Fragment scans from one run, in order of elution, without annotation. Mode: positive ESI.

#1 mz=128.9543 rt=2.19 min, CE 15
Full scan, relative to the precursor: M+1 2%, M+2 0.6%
53.180 (41) 67.085 (38) 71.550 (55) 77.288 (56) 97.516 (100) 104.922 (41)

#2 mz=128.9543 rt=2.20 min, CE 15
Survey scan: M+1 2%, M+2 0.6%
52.074 (50) 93.890 (100) 94.626 (73)

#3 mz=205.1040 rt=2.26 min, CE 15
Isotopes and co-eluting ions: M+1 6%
94.895 (62) 106.087 (93) 141.874 (90) 165.084 (62) 169.892 (72) 178.939 (100) 191.114 (83)

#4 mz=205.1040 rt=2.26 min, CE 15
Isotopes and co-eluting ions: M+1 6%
57.521 (100)

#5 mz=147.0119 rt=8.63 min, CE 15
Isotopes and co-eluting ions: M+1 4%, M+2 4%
75.381 (47) 81.157 (62) 81.969 (100) 87.194 (30) 92.106 (64) 96.234 (53) 106.279 (32) 108.265 (32) 134.362 (28)

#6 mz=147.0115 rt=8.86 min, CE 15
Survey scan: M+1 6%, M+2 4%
59.949 (97) 86.109 (54) 89.020 (50) 94.901 (87) 117.921 (64) 144.012 (100)

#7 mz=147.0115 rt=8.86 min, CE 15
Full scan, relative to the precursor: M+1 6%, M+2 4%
58.969 (61) 133.821 (45) 137.865 (100)

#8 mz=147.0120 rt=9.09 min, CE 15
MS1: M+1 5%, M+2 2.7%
58.141 (68) 62.222 (64) 72.911 (50) 101.263 (100) 119.928 (50) 124.270 (68) 137.570 (61) 139.455 (75) 142.590 (86)

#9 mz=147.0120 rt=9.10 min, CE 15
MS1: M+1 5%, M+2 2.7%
63.465 (100)

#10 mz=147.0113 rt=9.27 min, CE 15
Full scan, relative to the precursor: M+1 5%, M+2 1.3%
63.900 (68) 94.008 (57) 110.955 (100) 134.152 (58)

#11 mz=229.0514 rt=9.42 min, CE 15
50.013 (38) 66.097 (46) 77.059 (31) 136.069 (23) 138.181 (29) 162.908 (23) 170.998 (26) 183.067 (34) 187.959 (100) 201.044 (32) 225.114 (35)

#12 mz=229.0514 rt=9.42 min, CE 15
79.903 (44) 83.955 (100) 145.915 (88) 202.082 (53) 209.265 (56)

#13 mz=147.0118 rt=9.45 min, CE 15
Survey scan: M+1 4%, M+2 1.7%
58.067 (100) 104.098 (82) 106.111 (80) 121.925 (80) 125.863 (75) 126.868 (90) 134.125 (75)

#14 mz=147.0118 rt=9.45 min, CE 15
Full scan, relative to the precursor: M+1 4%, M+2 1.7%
74.376 (50) 106.492 (38) 113.574 (100) 116.524 (52) 123.311 (36)

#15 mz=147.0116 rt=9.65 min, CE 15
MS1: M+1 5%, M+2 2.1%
57.992 (100) 61.950 (69) 70.032 (92) 92.954 (62) 97.089 (58) 99.104 (73) 138.124 (65) 139.913 (54)

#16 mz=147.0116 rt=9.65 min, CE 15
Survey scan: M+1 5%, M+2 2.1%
57.519 (100) 57.557 (79) 78.536 (59)

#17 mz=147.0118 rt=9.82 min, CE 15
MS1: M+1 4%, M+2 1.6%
52.688 (41) 53.777 (16) 65.300 (32) 71.782 (24) 73.305 (18) 79.423 (18) 84.814 (20) 98.290 (19) 104.694 (21) 108.050 (21) 109.256 (24) 112.866 (26) 114.100 (15) 117.553 (100) 118.780 (38) 129.733 (31)

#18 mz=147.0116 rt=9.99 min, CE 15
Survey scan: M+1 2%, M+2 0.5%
56.016 (21) 82.957 (17) 111.886 (16) 113.039 (31) 125.141 (100) 129.004 (19) 135.823 (41) 144.131 (17)

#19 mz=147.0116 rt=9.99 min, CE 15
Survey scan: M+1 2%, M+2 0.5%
70.627 (100)

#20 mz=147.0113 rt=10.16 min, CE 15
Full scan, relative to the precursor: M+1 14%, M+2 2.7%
68.898 (100) 87.873 (48) 103.021 (48) 133.015 (75) 142.048 (38) 144.900 (88)

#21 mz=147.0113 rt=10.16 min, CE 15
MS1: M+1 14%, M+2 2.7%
80.518 (69) 105.045 (37) 126.237 (100)

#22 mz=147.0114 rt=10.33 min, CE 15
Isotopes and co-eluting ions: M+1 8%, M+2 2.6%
54.006 (100) 101.894 (57) 125.067 (77) 135.909 (80) 140.058 (71)

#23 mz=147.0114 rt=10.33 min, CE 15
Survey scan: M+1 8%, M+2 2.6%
98.255 (87) 102.569 (100) 110.662 (71) 117.993 (79)

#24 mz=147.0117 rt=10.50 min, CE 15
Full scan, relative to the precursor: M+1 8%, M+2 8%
79.035 (100) 89.068 (43) 102.140 (53) 112.955 (51) 124.162 (49)

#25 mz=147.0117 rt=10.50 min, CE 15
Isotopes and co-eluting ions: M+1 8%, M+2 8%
87.996 (86) 105.519 (95) 119.112 (100)

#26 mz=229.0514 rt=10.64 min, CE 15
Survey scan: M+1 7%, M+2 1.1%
116.086 (100) 130.968 (51) 149.958 (36) 166.931 (37) 184.077 (61) 197.962 (51) 207.851 (51) 211.903 (54)

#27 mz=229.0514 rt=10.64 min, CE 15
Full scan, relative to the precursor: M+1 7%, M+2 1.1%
57.764 (67) 120.347 (100) 154.064 (78) 184.182 (78) 197.998 (59)

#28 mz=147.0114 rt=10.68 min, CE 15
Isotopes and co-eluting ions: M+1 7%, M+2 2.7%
55.582 (52) 66.543 (38) 77.300 (47) 80.660 (83) 90.576 (40) 91.319 (55) 104.829 (55) 107.359 (43) 117.000 (76) 118.769 (60) 120.789 (42) 120.857 (83) 130.211 (100) 132.275 (57) 133.001 (33)

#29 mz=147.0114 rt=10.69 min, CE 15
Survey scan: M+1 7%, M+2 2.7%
95.691 (94) 114.645 (100) 132.379 (88)

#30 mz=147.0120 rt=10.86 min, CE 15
62.987 (63) 68.027 (100) 69.021 (71) 76.019 (42) 76.902 (42) 81.990 (86) 88.096 (39) 102.135 (76) 120.928 (42) 144.006 (63)

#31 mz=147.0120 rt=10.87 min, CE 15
69.564 (100)

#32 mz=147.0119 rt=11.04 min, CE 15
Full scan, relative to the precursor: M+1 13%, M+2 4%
74.103 (100) 80.092 (83) 109.007 (86) 131.881 (96)

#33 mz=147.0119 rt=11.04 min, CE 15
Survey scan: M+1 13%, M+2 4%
95.274 (26) 96.824 (100) 101.229 (35) 114.777 (24)

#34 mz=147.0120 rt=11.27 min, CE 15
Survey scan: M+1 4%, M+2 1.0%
89.123 (100) 135.153 (52) 136.903 (79) 140.177 (93)

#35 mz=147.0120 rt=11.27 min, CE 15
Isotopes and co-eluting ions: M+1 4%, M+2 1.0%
94.929 (100) 100.221 (52) 104.327 (65) 122.039 (58) 124.652 (97)

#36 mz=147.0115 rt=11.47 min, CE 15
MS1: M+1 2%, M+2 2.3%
55.374 (50) 57.348 (58) 72.641 (50) 83.895 (61) 93.148 (100) 109.473 (40) 110.653 (40) 111.885 (50) 118.371 (39) 119.059 (42) 121.808 (84) 130.794 (47) 143.457 (61)

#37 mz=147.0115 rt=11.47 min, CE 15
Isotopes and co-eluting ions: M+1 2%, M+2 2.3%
109.145 (100)

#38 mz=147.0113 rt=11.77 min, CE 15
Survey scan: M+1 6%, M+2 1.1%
51.920 (67) 67.954 (60) 81.911 (45) 82.872 (38) 91.918 (69) 118.028 (45) 123.847 (60) 136.048 (48) 139.882 (88) 144.926 (100)

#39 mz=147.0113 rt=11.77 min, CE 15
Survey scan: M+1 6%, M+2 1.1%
113.252 (68) 130.543 (100)

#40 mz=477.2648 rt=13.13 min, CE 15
86.008 (5) 98.963 (5) 121.066 (6) 130.110 (7) 154.854 (5) 191.107 (13) 206.831 (8) 266.169 (5) 266.179 (19) 277.164 (5) 279.130 (8) 294.170 (7) 296.323 (5) 305.074 (5) 363.059 (6) 404.196 (5) 414.190 (8) 432.204 (41) 433.214 (5) 456.431 (4) 473.687 (5) 477.263 (100)

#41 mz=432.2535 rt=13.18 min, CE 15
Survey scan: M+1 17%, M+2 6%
123.044 (12) 135.121 (16) 159.120 (13) 163.114 (11) 164.107 (22) 193.131 (14) 222.150 (59) 223.152 (23) 242.083 (13) 249.159 (11) 253.056 (13) 267.172 (22) 269.161 (11) 387.197 (100) 388.176 (30) 388.186 (53) 388.196 (29) 388.206 (11) 389.184 (20) 389.204 (30) 390.050 (22) 432.251 (85)

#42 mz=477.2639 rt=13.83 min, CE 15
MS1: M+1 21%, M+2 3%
153.114 (2) 162.126 (3) 163.113 (4) 164.115 (2) 172.111 (3) 190.126 (6) 193.123 (3) 220.133 (2) 225.124 (2) 248.164 (6) 266.176 (5) 276.164 (3) 277.165 (3) 294.170 (30) 336.102 (3) 414.195 (9) 417.747 (2) 432.207 (54) 433.202 (6) 433.213 (13) 434.207 (4) 477.264 (100)

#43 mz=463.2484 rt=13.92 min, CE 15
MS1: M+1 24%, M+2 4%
81.077 (4) 95.085 (5) 112.075 (5) 137.062 (5) 143.910 (5) 177.090 (10) 222.116 (6) 224.132 (9) 252.156 (4) 252.164 (5) 273.080 (6) 280.158 (31) 358.140 (6) 381.989 (5) 400.177 (10) 410.988 (5) 418.191 (76) 418.885 (4) 419.196 (12) 444.284 (5) 446.243 (5) 463.247 (100)

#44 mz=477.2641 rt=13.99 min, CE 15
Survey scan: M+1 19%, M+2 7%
62.009 (2) 191.107 (3) 219.105 (2) 239.783 (2) 266.176 (3) 276.161 (4) 294.170 (12) 313.191 (2) 386.201 (2) 414.192 (3) 414.200 (2) 431.256 (2) 432.206 (48) 433.212 (9) 477.263 (100)

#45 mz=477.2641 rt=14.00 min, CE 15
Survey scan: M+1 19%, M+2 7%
93.071 (3) 153.114 (4) 163.112 (5) 165.129 (3) 173.099 (6) 191.109 (5) 209.120 (3) 248.168 (10) 266.177 (5) 276.167 (3) 294.171 (25) 295.173 (4) 312.181 (6) 386.203 (5) 414.187 (6) 414.197 (8) 415.198 (4) 432.206 (64) 433.209 (15) 449.810 (3) 477.262 (100) 477.270 (34)

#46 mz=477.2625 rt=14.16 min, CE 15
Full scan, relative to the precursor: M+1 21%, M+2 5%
138.094 (4) 173.101 (2) 191.106 (3) 266.176 (3) 267.177 (3) 276.156 (3) 276.162 (5) 294.171 (16) 295.169 (3) 386.197 (5) 414.195 (12) 432.206 (55) 433.206 (8) 434.208 (5) 477.263 (100)

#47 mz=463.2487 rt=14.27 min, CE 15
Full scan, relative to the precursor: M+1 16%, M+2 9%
108.092 (7) 148.114 (8) 149.097 (12) 156.810 (8) 172.871 (7) 177.092 (7) 178.126 (6) 194.117 (7) 214.785 (6) 222.116 (6) 250.815 (6) 280.148 (8) 280.153 (26) 346.234 (7) 354.897 (6) 400.181 (12) 401.176 (7) 418.190 (79) 419.192 (27) 420.187 (9) 436.245 (7) 463.249 (100)

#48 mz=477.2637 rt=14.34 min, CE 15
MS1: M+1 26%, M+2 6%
121.104 (4) 135.118 (3) 163.112 (3) 191.104 (3) 248.167 (3) 266.176 (6) 276.155 (4) 276.162 (3) 294.170 (19) 386.202 (5) 414.188 (3) 414.197 (4) 432.206 (66) 433.207 (13) 477.264 (100)

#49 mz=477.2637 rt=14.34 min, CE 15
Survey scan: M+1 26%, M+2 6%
131.086 (2) 145.103 (3) 163.112 (2) 191.109 (5) 266.177 (6) 267.180 (2) 276.158 (5) 294.170 (14) 386.203 (5) 414.196 (6) 415.202 (2) 432.207 (50) 433.201 (2) 433.210 (6) 477.265 (100)

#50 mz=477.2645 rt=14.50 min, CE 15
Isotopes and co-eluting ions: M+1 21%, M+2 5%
135.083 (2) 145.105 (2) 163.113 (4) 164.117 (3) 191.109 (3) 266.174 (5) 276.161 (9) 294.171 (16) 386.196 (2) 386.204 (3) 387.202 (4) 414.192 (3) 414.204 (2) 432.206 (50) 433.208 (11) 434.207 (5) 435.204 (3) 477.264 (100)

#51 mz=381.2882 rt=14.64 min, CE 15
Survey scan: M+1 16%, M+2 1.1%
107.076 (8) 112.079 (9) 150.094 (19) 164.902 (14) 180.107 (13) 206.118 (11) 218.928 (9) 223.917 (10) 235.145 (8) 235.185 (9) 236.130 (12) 237.138 (15) 263.137 (30) 278.142 (10) 279.172 (15) 291.172 (11) 322.214 (20) 331.128 (14) 336.226 (24) 340.725 (9) 347.708 (8) 381.288 (100)

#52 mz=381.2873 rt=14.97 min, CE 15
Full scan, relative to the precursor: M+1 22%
86.098 (9) 112.077 (8) 115.023 (7) 149.064 (6) 160.894 (8) 178.085 (8) 178.124 (14) 180.104 (28) 206.116 (9) 208.103 (6) 213.036 (8) 225.159 (7) 225.165 (6) 234.112 (18) 260.121 (7) 261.157 (10) 283.935 (11) 284.147 (7) 291.172 (15) 311.776 (9) 336.229 (52) 381.285 (100)

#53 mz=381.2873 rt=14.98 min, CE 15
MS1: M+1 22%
93.072 (12) 93.900 (11) 123.044 (11) 125.076 (12) 126.094 (62) 137.047 (13) 150.093 (11) 178.085 (12) 194.078 (16) 234.115 (100) 261.162 (13) 263.140 (22) 263.146 (14) 265.151 (13) 279.175 (11) 291.174 (41) 292.179 (14) 336.227 (40) 336.234 (25) 336.256 (17) 337.231 (24) 381.290 (93)

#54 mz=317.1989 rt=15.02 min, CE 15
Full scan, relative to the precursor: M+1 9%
80.936 (28) 81.093 (36) 131.090 (39) 138.092 (30) 139.077 (36) 149.938 (100) 176.119 (36) 192.006 (31) 199.149 (31) 203.127 (30) 209.129 (42) 217.149 (34) 218.127 (33) 221.104 (61) 239.140 (31) 250.974 (48) 263.129 (49) 276.923 (36) 278.890 (63) 296.177 (60) 305.353 (31) 312.877 (42)

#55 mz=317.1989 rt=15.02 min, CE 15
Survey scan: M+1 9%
93.070 (24) 149.049 (30) 175.111 (45) 181.084 (38) 186.089 (20) 191.108 (26) 210.135 (35) 212.130 (54) 215.151 (20) 221.160 (20) 227.175 (29) 241.885 (19) 243.121 (40) 254.755 (24) 271.202 (64) 272.145 (100) 277.032 (29) 295.173 (38) 314.375 (40)

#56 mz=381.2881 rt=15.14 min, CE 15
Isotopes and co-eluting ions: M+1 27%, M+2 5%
112.077 (9) 120.080 (7) 122.061 (9) 126.093 (16) 134.096 (6) 177.077 (7) 177.106 (5) 178.125 (5) 206.081 (8) 206.120 (6) 206.217 (6) 234.112 (38) 263.146 (7) 291.166 (6) 291.173 (20) 311.812 (5) 336.230 (9) 336.237 (8) 337.237 (6) 350.229 (6) 366.207 (7) 381.286 (100)

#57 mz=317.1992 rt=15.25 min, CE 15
69.891 (48) 119.087 (59) 126.090 (57) 154.086 (43) 161.093 (100) 185.846 (61) 188.242 (52) 189.956 (82) 201.999 (43) 202.930 (70) 214.114 (59) 222.918 (77) 223.782 (45) 227.155 (66) 236.039 (77) 241.056 (57) 249.180 (73) 276.096 (59) 280.971 (66) 309.053 (43) 310.304 (68) 312.185 (48)

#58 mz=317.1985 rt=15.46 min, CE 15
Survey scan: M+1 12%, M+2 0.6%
68.007 (61) 71.905 (44) 92.037 (41) 99.047 (60) 109.905 (37) 128.829 (36) 146.008 (67) 156.975 (43) 160.090 (43) 161.131 (41) 161.159 (34) 179.814 (36) 179.843 (47) 199.137 (44) 201.057 (41) 203.125 (41) 214.072 (37) 226.157 (100) 272.143 (40) 306.209 (56) 310.060 (46) 314.083 (36)

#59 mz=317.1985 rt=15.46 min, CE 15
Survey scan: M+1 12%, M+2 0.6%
91.054 (47) 112.078 (52) 161.060 (35) 168.103 (74) 187.933 (43) 190.132 (45) 199.111 (45) 210.773 (45) 216.230 (38) 233.759 (36) 237.931 (57) 238.982 (55) 239.023 (33) 272.134 (100) 272.142 (50) 278.044 (33) 292.184 (38) 295.173 (83)

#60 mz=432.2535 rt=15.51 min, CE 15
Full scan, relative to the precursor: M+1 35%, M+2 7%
67.055 (5) 80.012 (7) 81.939 (6) 84.919 (5) 109.040 (19) 137.072 (21) 138.075 (6) 182.128 (6) 182.133 (5) 193.139 (5) 221.166 (7) 221.250 (5) 249.161 (15) 276.236 (5) 290.999 (4) 302.328 (6) 320.878 (5) 387.191 (7) 387.200 (12) 388.179 (6) 389.183 (6) 432.256 (100)

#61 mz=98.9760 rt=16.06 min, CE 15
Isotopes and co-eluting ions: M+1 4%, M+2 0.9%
52.975 (62) 57.927 (54) 61.963 (67) 75.001 (100) 79.935 (88) 81.079 (58) 81.960 (88)

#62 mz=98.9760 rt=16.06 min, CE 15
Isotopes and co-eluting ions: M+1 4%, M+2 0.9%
85.030 (90) 90.215 (64) 95.015 (100)

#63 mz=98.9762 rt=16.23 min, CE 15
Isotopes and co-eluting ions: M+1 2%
51.973 (39) 54.011 (39) 56.031 (47) 63.041 (33) 69.069 (100) 93.006 (31) 96.047 (33)

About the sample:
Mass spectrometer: Waters SYNAPT G2-S
